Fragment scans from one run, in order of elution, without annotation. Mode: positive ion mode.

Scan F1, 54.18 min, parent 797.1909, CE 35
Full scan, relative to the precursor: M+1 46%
{"peak_list": [[271.0490, 69], [433.0743, 8], [519.0828, 100], [549.1907, 4], [651.1513, 7], [711.0128, 5]]}

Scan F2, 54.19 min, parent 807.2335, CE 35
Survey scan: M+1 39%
{"peak_list": [[271.1172, 87], [433.0758, 8], [519.0614, 100], [520.1309, 4], [559.2095, 6]]}

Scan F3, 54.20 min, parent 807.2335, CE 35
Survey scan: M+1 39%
{"peak_list": [[271.0107, 100], [272.0477, 45], [433.1163, 10], [434.1907, 6], [519.1649, 87], [520.1280, 84], [559.1947, 6], [560.2284, 8], [790.2615, 5]]}

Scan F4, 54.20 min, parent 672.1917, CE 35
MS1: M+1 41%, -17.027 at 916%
{"peak_list": [[271.2861, 30], [286.8270, 29], [425.5007, 17], [466.0906, 23], [509.6987, 20], [524.5270, 17], [530.2751, 26], [552.8558, 18], [566.9315, 16], [567.5573, 28], [585.5399, 26], [608.4436, 19], [610.0182, 35], [626.2845, 24], [627.4011, 45], [653.1966, 41], [654.1947, 100], [655.1137, 17]]}

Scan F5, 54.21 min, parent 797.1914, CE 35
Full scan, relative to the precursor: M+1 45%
{"peak_list": [[271.0867, 71], [433.1716, 7], [519.1563, 100], [651.1918, 7], [710.9600, 5]]}

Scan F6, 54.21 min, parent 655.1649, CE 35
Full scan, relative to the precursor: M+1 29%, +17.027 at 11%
{"peak_list": [[207.0574, 21], [208.9921, 13], [287.1766, 43], [288.0211, 22], [289.1312, 11], [330.3041, 11], [331.1176, 12], [369.9286, 40], [371.2042, 35], [433.3715, 20], [451.4561, 13], [477.3504, 10], [525.3229, 10], [571.4672, 9], [613.0926, 46], [621.2342, 15], [625.2774, 12], [639.2145, 100]]}

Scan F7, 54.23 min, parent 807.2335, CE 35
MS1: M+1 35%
{"peak_list": [[271.0762, 86], [433.0798, 9], [519.1334, 100], [559.3125, 7]]}

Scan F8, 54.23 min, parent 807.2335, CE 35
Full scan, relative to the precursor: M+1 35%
{"peak_list": [[271.0977, 100], [272.2034, 45], [433.1596, 10], [434.2120, 9], [475.0963, 4], [519.1033, 89], [520.2288, 100], [559.2192, 7], [560.2001, 9]]}

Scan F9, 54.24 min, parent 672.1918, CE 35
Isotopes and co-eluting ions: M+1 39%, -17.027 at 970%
{"peak_list": [[271.0275, 27], [287.1008, 58], [424.9573, 35], [510.3028, 32], [567.5466, 46], [586.4334, 22], [591.0327, 37], [606.5657, 24], [609.3839, 31], [618.2574, 23], [627.5179, 37], [636.1717, 52], [645.1962, 27], [650.8929, 33], [653.4987, 100], [654.5767, 81], [659.3008, 57], [663.3603, 23]]}

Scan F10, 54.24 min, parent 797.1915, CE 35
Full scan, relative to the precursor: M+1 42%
{"peak_list": [[271.0461, 66], [433.1183, 7], [519.1132, 100], [549.1585, 5], [651.1853, 7]]}

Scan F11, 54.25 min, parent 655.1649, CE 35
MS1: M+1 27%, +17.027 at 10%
{"peak_list": [[207.0728, 56], [209.0322, 31], [287.1642, 33], [288.3016, 29], [289.0310, 22], [329.0197, 11], [330.0107, 12], [331.1620, 27], [369.1938, 24], [370.1535, 27], [371.0828, 40], [413.9994, 11], [450.9973, 10], [525.1302, 46], [585.2726, 10], [602.8271, 18], [613.2650, 47], [639.1887, 100]]}

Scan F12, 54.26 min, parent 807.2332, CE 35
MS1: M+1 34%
{"peak_list": [[271.0834, 100], [272.0653, 51], [433.0783, 8], [434.0142, 6], [519.1414, 90], [520.0961, 91], [559.2318, 10], [560.2546, 10], [790.1172, 6]]}

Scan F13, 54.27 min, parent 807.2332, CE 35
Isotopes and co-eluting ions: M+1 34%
{"peak_list": [[270.9890, 93], [272.1087, 57], [273.1015, 25], [433.2043, 8], [434.1057, 9], [435.1601, 5], [519.1013, 50], [520.2534, 100], [521.1533, 70], [560.2736, 8], [561.2802, 7], [723.0010, 4], [791.2043, 5]]}

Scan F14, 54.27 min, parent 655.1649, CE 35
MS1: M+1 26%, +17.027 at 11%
{"peak_list": [[207.0102, 55], [208.1003, 39], [209.1076, 12], [287.1623, 36], [288.2845, 24], [289.1758, 28], [329.0770, 16], [330.1639, 10], [369.1262, 28], [370.1603, 28], [371.1638, 25], [394.9653, 14], [397.4288, 10], [525.1631, 28], [571.3406, 10], [613.3309, 28], [625.3569, 13], [639.0838, 100]]}

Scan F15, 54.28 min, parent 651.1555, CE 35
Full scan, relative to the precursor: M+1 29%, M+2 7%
{"peak_list": [[271.0412, 100], [272.0730, 80], [434.1877, 5], [519.0981, 36], [520.2145, 74], [566.2234, 5]]}

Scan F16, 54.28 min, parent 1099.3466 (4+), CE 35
{"peak_list": [[980.5486, 23], [1053.1353, 59], [1072.3463, 49], [1132.9427, 96], [1139.1975, 23], [1161.7643, 34], [1167.9156, 100], [1185.4011, 50], [1186.0840, 28], [1191.7059, 27], [1235.1082, 31], [1235.8628, 44], [1277.8186, 60], [1278.5361, 85], [1327.0874, 61], [1365.0775, 90], [1407.2716, 41], [1407.9337, 62]]}

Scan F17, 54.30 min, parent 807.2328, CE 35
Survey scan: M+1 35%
{"peak_list": [[271.0758, 98], [272.1167, 69], [273.1221, 29], [433.1287, 5], [434.0950, 8], [435.0887, 5], [519.1318, 52], [520.1595, 91], [521.1213, 100], [560.2689, 7], [561.2540, 9], [791.2054, 5]]}

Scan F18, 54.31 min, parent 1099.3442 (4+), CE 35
{"peak_list": [[980.4752, 34], [1015.5148, 36], [1053.2847, 77], [1072.2664, 49], [1132.9143, 89], [1138.8689, 29], [1167.9999, 95], [1185.3850, 38], [1186.1371, 24], [1191.6572, 68], [1235.6606, 51], [1277.7244, 44], [1278.4078, 100], [1326.9938, 59], [1364.4910, 38], [1365.2345, 84], [1407.1953, 33], [1407.8339, 77]]}

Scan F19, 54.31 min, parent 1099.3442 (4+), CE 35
{"peak_list": [[966.4218, 14], [980.5815, 19], [1053.0730, 30], [1072.1571, 27], [1133.0076, 100], [1138.7615, 27], [1161.8250, 14], [1168.0322, 74], [1185.6189, 41], [1191.6023, 36], [1227.6648, 14], [1235.9541, 39], [1278.3989, 88], [1327.3181, 52], [1364.5270, 25], [1365.2924, 78], [1407.2015, 14], [1407.8849, 58]]}

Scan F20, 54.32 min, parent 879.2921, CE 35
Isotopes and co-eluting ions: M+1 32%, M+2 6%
{"peak_list": [[271.1135, 58], [433.2470, 10], [519.0869, 100], [631.2701, 9], [861.2529, 26]]}

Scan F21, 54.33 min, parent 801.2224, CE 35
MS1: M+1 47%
{"peak_list": [[286.1558, 10], [301.0723, 100], [783.3386, 8]]}

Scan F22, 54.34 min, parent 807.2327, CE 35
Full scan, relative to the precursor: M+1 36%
{"peak_list": [[271.0958, 93], [272.0973, 67], [273.1833, 35], [433.1918, 8], [434.1371, 8], [435.1992, 9], [519.1342, 44], [520.1882, 85], [521.1301, 100], [560.3941, 5], [561.2986, 12], [723.1351, 4], [791.1196, 6]]}

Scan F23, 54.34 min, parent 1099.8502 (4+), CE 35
{"peak_list": [[563.3926, 10], [691.4694, 11], [966.4110, 12], [980.5699, 23], [1015.4952, 27], [1053.1178, 40], [1072.3459, 33], [1132.8977, 86], [1138.9692, 25], [1167.8958, 57], [1185.6161, 35], [1191.4851, 19], [1226.8440, 13], [1235.7495, 49], [1278.1852, 100], [1327.3502, 61], [1365.0123, 97], [1407.6698, 82]]}

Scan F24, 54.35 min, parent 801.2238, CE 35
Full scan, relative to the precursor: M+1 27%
{"peak_list": [[286.2106, 8], [301.1589, 100], [783.2354, 6]]}

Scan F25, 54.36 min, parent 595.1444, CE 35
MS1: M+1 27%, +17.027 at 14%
{"peak_list": [[287.1458, 100], [301.1305, 31], [309.1059, 82], [329.1620, 44], [353.2258, 4], [365.0929, 6], [395.1953, 25], [431.2388, 7], [449.1033, 4], [463.1377, 15], [540.8160, 6], [563.2364, 4], [576.4824, 5], [577.0839, 42]]}

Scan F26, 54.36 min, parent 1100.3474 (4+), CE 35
{"peak_list": [[563.4913, 15], [982.6335, 22], [1053.1005, 35], [1053.7574, 26], [1072.2585, 36], [1132.8062, 57], [1133.4224, 46], [1139.3984, 17], [1168.1077, 62], [1185.9332, 54], [1191.7249, 33], [1226.9866, 22], [1235.7834, 41], [1278.6086, 100], [1327.7322, 59], [1365.4259, 91], [1407.5797, 30], [1408.2369, 55]]}

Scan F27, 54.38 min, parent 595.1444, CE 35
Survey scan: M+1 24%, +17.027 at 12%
{"peak_list": [[287.1350, 100], [301.1602, 26], [309.1091, 64], [329.0838, 46], [353.0961, 5], [395.1908, 26], [431.1512, 8], [449.2256, 7], [463.1603, 9], [559.3409, 4], [577.1136, 38]]}

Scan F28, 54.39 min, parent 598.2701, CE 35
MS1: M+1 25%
{"peak_list": [[212.9833, 9], [230.9413, 59], [247.0652, 23], [248.8592, 46], [260.9048, 15], [265.1641, 19], [302.8472, 22], [325.2287, 15], [351.2822, 53], [369.2750, 43], [370.9092, 14], [386.9946, 100], [388.8851, 80], [405.0764, 14], [406.3646, 23], [407.0319, 85], [424.7244, 63], [580.2442, 13]]}

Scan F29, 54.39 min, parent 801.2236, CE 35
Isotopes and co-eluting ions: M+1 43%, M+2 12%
{"peak_list": [[286.0789, 8], [301.0620, 100], [783.2367, 9]]}

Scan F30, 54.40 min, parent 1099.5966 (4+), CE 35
{"peak_list": [[980.4967, 28], [1015.3441, 33], [1053.0349, 43], [1072.1493, 37], [1132.8376, 75], [1138.7147, 21], [1167.5107, 17], [1168.1476, 44], [1185.4741, 43], [1191.3821, 30], [1226.7737, 25], [1234.9568, 29], [1235.6025, 39], [1277.7520, 53], [1278.3696, 44], [1327.2368, 39], [1364.7289, 95], [1407.4022, 100]]}

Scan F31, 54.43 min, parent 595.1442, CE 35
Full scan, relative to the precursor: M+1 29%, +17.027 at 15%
{"peak_list": [[287.0283, 100], [301.1107, 30], [309.0848, 72], [329.1037, 59], [365.1561, 6], [395.1414, 25], [413.1857, 6], [431.1714, 8], [449.0618, 8], [463.1365, 8], [475.0723, 4], [541.0835, 5], [576.5933, 5], [577.2583, 43]]}

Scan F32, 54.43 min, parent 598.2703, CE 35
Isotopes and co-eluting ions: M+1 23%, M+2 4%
{"peak_list": [[230.9020, 69], [247.1952, 20], [248.8852, 54], [260.9655, 12], [265.2248, 29], [285.0752, 9], [302.8824, 17], [325.1904, 16], [351.1364, 61], [369.0958, 60], [370.9330, 9], [386.9719, 100], [389.0014, 89], [405.1317, 11], [406.3795, 18], [407.1209, 97], [424.8260, 85], [580.2794, 14]]}

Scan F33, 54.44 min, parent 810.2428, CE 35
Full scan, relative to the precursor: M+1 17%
{"peak_list": [[271.0632, 76], [272.0808, 85], [273.1711, 42], [274.0744, 21], [432.9478, 5], [433.9669, 9], [435.1175, 5], [436.0479, 5], [504.0997, 5], [519.1658, 32], [520.1486, 56], [521.1531, 100], [522.1382, 97], [544.2428, 5], [562.3575, 10], [792.0396, 9]]}

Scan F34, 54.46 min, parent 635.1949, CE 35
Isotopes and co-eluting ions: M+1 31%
{"peak_list": [[255.0410, 9], [271.0642, 100], [433.0805, 16], [503.1436, 9]]}

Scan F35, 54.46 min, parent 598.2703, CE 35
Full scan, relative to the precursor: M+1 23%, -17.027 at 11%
{"peak_list": [[230.9686, 45], [247.1816, 15], [248.8679, 46], [260.9174, 10], [265.2244, 12], [284.9893, 8], [302.2189, 7], [303.0511, 21], [325.1708, 16], [351.1823, 45], [369.2302, 43], [370.9139, 12], [387.1464, 67], [388.9672, 89], [405.1022, 9], [406.9313, 100], [424.3289, 10], [424.9597, 60]]}

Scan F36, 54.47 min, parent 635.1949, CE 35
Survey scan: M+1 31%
{"peak_list": [[255.1297, 8], [256.0444, 6], [271.0598, 100], [272.1439, 97], [433.0859, 10], [434.1844, 20], [504.1182, 11]]}

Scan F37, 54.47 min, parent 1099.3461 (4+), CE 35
{"peak_list": [[691.5217, 12], [893.5134, 15], [980.6136, 29], [1015.3054, 26], [1053.1350, 39], [1072.0950, 35], [1132.8489, 100], [1138.8145, 28], [1161.8593, 16], [1167.9099, 64], [1185.3940, 32], [1186.1091, 12], [1191.6699, 18], [1235.3010, 47], [1278.0283, 88], [1326.8458, 23], [1364.8724, 76], [1407.4951, 74]]}

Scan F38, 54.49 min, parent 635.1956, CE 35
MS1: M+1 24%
{"peak_list": [[255.1074, 7], [271.0318, 100], [433.0271, 16], [503.1576, 8]]}

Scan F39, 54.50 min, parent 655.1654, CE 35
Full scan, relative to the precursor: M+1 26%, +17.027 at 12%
{"peak_list": [[207.0458, 100], [273.2033, 5], [287.1122, 85], [329.1242, 10], [351.2076, 8], [369.1028, 77], [395.1027, 5], [449.2153, 8], [637.1768, 13]]}

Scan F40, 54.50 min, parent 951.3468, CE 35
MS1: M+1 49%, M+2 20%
{"peak_list": [[271.0864, 17], [313.2850, 11], [404.2844, 5], [433.0300, 9], [519.2095, 100], [573.4331, 11], [662.9863, 4], [685.2813, 13], [739.1958, 5], [774.6821, 4], [786.6848, 7], [789.2405, 7], [865.4019, 6], [889.4502, 5], [906.9655, 11], [919.5333, 5], [933.1531, 78]]}

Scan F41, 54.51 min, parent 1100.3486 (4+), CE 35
{"peak_list": [[1015.5969, 30], [1053.0892, 40], [1053.7034, 27], [1072.3855, 51], [1133.1697, 89], [1138.8638, 29], [1168.3167, 79], [1185.8783, 78], [1191.5933, 38], [1227.0015, 31], [1235.8264, 69], [1278.2405, 78], [1278.9087, 64], [1327.8271, 62], [1364.9229, 68], [1365.6178, 88], [1407.7968, 100], [1408.4689, 30]]}

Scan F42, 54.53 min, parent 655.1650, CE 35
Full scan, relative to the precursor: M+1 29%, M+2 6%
{"peak_list": [[206.9566, 90], [287.0997, 100], [329.1785, 18], [351.1439, 13], [369.0170, 93], [395.2410, 5], [449.3259, 5], [636.3384, 5], [637.3180, 18]]}

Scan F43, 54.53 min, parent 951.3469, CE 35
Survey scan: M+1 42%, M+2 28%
{"peak_list": [[270.9898, 21], [343.3447, 5], [397.0291, 17], [423.1820, 4], [519.1553, 92], [549.2139, 8], [577.6315, 4], [703.4591, 7], [769.3194, 5], [775.6199, 19], [798.6807, 6], [817.2604, 6], [885.6653, 6], [907.4434, 21], [933.2678, 100]]}

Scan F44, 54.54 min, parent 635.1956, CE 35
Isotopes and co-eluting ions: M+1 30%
{"peak_list": [[255.1608, 5], [256.1914, 7], [271.0483, 100], [272.0876, 92], [433.0874, 11], [434.0956, 21], [504.1776, 7], [618.0945, 4]]}

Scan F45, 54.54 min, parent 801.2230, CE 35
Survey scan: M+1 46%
{"peak_list": [[286.1945, 7], [287.2266, 5], [301.1465, 100], [302.1981, 51], [784.3342, 9]]}

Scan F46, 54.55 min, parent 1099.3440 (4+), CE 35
{"peak_list": [[1015.8717, 15], [1053.0129, 13], [1053.6489, 36], [1072.3092, 30], [1132.8484, 45], [1133.4529, 44], [1138.8273, 24], [1167.8235, 35], [1168.6450, 32], [1185.7120, 32], [1191.8267, 30], [1226.9670, 18], [1235.9919, 54], [1278.6216, 91], [1327.1581, 20], [1327.8394, 30], [1365.2892, 100], [1408.0090, 64]]}

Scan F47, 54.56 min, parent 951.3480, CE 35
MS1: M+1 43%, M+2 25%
{"peak_list": [[270.9927, 14], [519.1155, 90], [529.9611, 6], [549.0292, 6], [561.1686, 7], [575.0668, 5], [591.0743, 8], [603.5772, 5], [627.2746, 11], [685.0909, 9], [703.4084, 7], [775.2851, 8], [915.3022, 6], [933.1804, 100]]}

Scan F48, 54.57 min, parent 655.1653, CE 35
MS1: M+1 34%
{"peak_list": [[207.1051, 100], [273.1693, 5], [287.1562, 95], [329.1752, 12], [351.1231, 11], [369.2332, 62], [395.1729, 5], [619.0410, 6], [636.4041, 5], [637.1740, 18]]}

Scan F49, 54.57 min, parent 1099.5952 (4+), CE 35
{"peak_list": [[563.4630, 13], [893.5433, 13], [980.5944, 24], [1015.4460, 20], [1053.0437, 40], [1072.1788, 18], [1132.7399, 72], [1138.7479, 38], [1167.8387, 64], [1185.5157, 19], [1191.4761, 45], [1226.4133, 18], [1227.2881, 21], [1235.2518, 48], [1277.9572, 100], [1326.9884, 56], [1364.6663, 96], [1407.3777, 79]]}

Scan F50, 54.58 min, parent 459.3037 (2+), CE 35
{"peak_list": [[132.9285, 32], [177.1022, 17], [309.0688, 52], [322.9791, 14], [367.1110, 23], [385.4825, 14], [402.2021, 70], [411.1680, 32], [425.0890, 23], [432.1939, 20], [441.2127, 79], [442.3528, 20], [446.2238, 91], [476.2006, 42], [490.2437, 100], [499.1336, 15], [520.3271, 20], [534.2881, 35]]}

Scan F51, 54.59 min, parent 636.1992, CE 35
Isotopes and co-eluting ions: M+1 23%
{"peak_list": [[255.0813, 6], [256.1220, 7], [271.0422, 100], [272.1266, 87], [433.2738, 10], [434.1914, 21], [504.1446, 11]]}

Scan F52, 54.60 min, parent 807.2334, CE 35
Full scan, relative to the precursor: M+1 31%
{"peak_list": [[271.0867, 84], [433.1652, 10], [519.1215, 100], [559.3692, 6]]}

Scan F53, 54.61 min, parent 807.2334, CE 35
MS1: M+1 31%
{"peak_list": [[271.0341, 100], [272.0398, 55], [433.2363, 7], [434.1893, 8], [519.1390, 82], [520.1761, 96], [559.2698, 5], [560.2442, 8], [790.1754, 5]]}

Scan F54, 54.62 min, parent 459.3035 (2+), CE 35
{"peak_list": [[174.8414, 21], [279.0027, 19], [309.3218, 34], [352.8914, 18], [367.2177, 29], [396.9305, 30], [402.2803, 74], [411.0232, 27], [432.3000, 13], [441.1914, 61], [442.0178, 30], [446.2269, 100], [476.3173, 70], [490.2876, 79], [499.0789, 38], [520.4360, 43], [534.6983, 15], [564.1404, 19]]}

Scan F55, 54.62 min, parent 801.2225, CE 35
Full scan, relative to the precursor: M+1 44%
{"peak_list": [[286.1281, 9], [287.1848, 5], [301.1208, 100], [302.1995, 53], [784.2787, 10]]}

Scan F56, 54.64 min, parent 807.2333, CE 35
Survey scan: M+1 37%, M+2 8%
{"peak_list": [[271.0513, 82], [433.1653, 8], [519.0580, 100], [559.1964, 8]]}

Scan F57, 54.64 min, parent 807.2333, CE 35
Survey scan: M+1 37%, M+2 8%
{"peak_list": [[271.0192, 100], [272.1464, 57], [433.0350, 9], [434.1592, 7], [476.1845, 5], [502.1768, 4], [519.1043, 87], [520.1618, 94], [559.2411, 6], [560.2789, 10]]}

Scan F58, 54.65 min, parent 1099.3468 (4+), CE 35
{"peak_list": [[1015.5112, 25], [1053.2279, 55], [1072.0703, 27], [1133.0078, 97], [1138.8740, 27], [1162.1069, 26], [1168.0105, 92], [1185.8542, 54], [1192.0051, 21], [1226.8838, 29], [1235.7678, 66], [1277.8606, 22], [1278.4757, 95], [1327.0679, 29], [1327.6923, 42], [1364.6376, 32], [1365.3843, 88], [1407.8864, 100]]}

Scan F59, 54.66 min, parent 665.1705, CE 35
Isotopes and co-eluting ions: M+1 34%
{"peak_list": [[285.1577, 100], [447.0995, 5], [489.2361, 4], [533.1514, 37], [579.0683, 7]]}

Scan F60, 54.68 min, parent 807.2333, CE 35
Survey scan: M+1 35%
{"peak_list": [[271.0174, 96], [433.1804, 6], [519.0885, 100], [559.2518, 10]]}

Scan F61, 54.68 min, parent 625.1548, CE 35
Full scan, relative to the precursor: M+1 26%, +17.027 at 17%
{"peak_list": [[176.9684, 30], [287.0905, 100], [321.1586, 5], [329.1279, 32], [339.1071, 80], [395.1429, 11], [606.5831, 6], [607.2422, 17]]}

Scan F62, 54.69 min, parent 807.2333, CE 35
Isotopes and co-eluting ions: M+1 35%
{"peak_list": [[271.0464, 97], [272.0739, 55], [432.9806, 6], [434.1436, 7], [519.0587, 82], [520.1199, 100], [559.2368, 7], [560.2803, 13]]}

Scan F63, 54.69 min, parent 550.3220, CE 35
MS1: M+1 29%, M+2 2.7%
{"peak_list": [[203.1512, 18], [301.0984, 44], [302.1022, 100], [313.3655, 6], [335.1738, 4], [353.0591, 9], [464.0164, 23], [485.4588, 8], [496.9218, 10], [506.2035, 7], [514.9615, 6], [531.1703, 9], [532.1910, 37], [533.0908, 5], [534.4235, 5]]}

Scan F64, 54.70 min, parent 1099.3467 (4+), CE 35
{"peak_list": [[980.4326, 19], [1015.5703, 23], [1053.2555, 55], [1072.2928, 30], [1132.9585, 85], [1138.9376, 38], [1168.1062, 76], [1185.6285, 58], [1191.7195, 25], [1226.8994, 25], [1235.3645, 38], [1236.0848, 31], [1278.1503, 70], [1278.8052, 46], [1327.3551, 61], [1365.1597, 100], [1407.4945, 54], [1408.1650, 41]]}

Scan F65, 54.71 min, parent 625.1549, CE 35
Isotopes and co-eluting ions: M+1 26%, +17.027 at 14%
{"peak_list": [[177.0068, 25], [287.0353, 100], [329.1737, 33], [339.0978, 81], [395.1697, 11], [607.0812, 23]]}

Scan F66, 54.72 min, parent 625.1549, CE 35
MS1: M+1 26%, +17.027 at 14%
{"peak_list": [[177.0338, 25], [178.0277, 15], [287.0293, 76], [288.1081, 49], [312.2909, 9], [329.2545, 78], [330.2642, 63], [339.0822, 46], [340.1528, 53], [354.2961, 14], [395.1365, 21], [396.0268, 14], [414.2567, 11], [450.3677, 13], [506.1058, 7], [572.0442, 18], [590.1352, 13], [608.1038, 100]]}

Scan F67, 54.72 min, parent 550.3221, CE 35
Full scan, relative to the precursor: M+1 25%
{"peak_list": [[177.1152, 7], [203.1876, 21], [301.0406, 67], [302.1251, 100], [352.7843, 6], [411.2972, 16], [463.8994, 19], [464.5549, 7], [497.1166, 19], [504.1081, 6], [505.7684, 6], [511.3997, 9], [513.7562, 9], [514.9641, 19], [531.5772, 12], [532.2518, 24], [532.8616, 20], [537.4113, 8]]}

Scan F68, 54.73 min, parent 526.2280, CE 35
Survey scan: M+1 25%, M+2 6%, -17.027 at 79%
{"peak_list": [[164.8738, 5], [271.0452, 13], [309.1689, 100], [344.1120, 12], [344.9683, 14], [361.2288, 5], [362.0692, 5], [380.0620, 10], [490.4175, 5], [497.4206, 5], [508.0608, 28], [508.8831, 14], [516.5790, 4]]}

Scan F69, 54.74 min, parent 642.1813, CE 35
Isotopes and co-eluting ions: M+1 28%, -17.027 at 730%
{"peak_list": [[277.3050, 14], [427.0924, 15], [446.2148, 19], [461.3625, 28], [480.3965, 29], [483.1891, 14], [549.6408, 16], [552.0098, 16], [576.0068, 43], [597.7866, 29], [598.6182, 35], [602.2418, 14], [610.3065, 26], [619.8382, 28], [623.5668, 100], [624.3626, 59], [625.1585, 41], [632.5229, 20]]}

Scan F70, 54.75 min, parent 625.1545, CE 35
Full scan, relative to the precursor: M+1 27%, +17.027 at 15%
{"peak_list": [[177.0579, 27], [287.1374, 100], [329.1070, 35], [339.0165, 81], [395.0919, 11], [607.1958, 22]]}

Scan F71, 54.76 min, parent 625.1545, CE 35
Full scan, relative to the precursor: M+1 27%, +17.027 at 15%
{"peak_list": [[177.0216, 24], [178.1534, 11], [287.1394, 33], [288.1118, 27], [301.2900, 11], [329.1132, 42], [330.1711, 53], [339.1175, 23], [340.0270, 10], [395.1663, 10], [396.1913, 33], [450.4163, 13], [464.3250, 9], [488.2889, 14], [572.1140, 12], [590.2724, 27], [608.1965, 100], [609.2394, 11]]}

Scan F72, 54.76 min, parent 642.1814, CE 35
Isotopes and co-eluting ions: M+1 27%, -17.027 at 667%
{"peak_list": [[299.8658, 6], [309.9905, 12], [347.3124, 13], [393.9239, 12], [411.4070, 12], [424.1487, 9], [466.3190, 6], [480.2120, 18], [490.9886, 8], [507.3043, 7], [510.3182, 6], [518.5424, 7], [582.8518, 18], [610.1437, 7], [624.0324, 100], [625.9763, 13], [626.7352, 8], [630.3827, 23]]}

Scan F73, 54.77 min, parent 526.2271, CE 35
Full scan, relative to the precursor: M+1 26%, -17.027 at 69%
{"peak_list": [[165.0173, 19], [270.9606, 5], [290.7734, 7], [309.1086, 100], [344.3395, 16], [345.0040, 36], [380.0135, 8], [481.3742, 6], [482.5128, 9], [491.1624, 7], [508.3227, 33], [508.9255, 18]]}

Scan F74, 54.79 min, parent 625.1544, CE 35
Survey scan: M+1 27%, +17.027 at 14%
{"peak_list": [[177.0362, 22], [177.9152, 18], [287.0762, 79], [288.0825, 86], [329.0316, 59], [330.1649, 68], [339.1395, 73], [340.1625, 56], [395.2109, 19], [396.1884, 8], [414.1324, 9], [432.0363, 7], [450.3950, 14], [488.2676, 19], [506.3105, 8], [572.2431, 19], [590.3234, 12], [608.1765, 100]]}

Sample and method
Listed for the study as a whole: Petroselinum crispum, blank sample
Acquired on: LTQ-FT (Thermo Fisher Scientific)
Sample: treatment: greenhouse grown, 34S labeled; organism: Petroselinum crispum; tissue: shoot; cultivar: Paramount
Title: LC-MS analysis of parsley
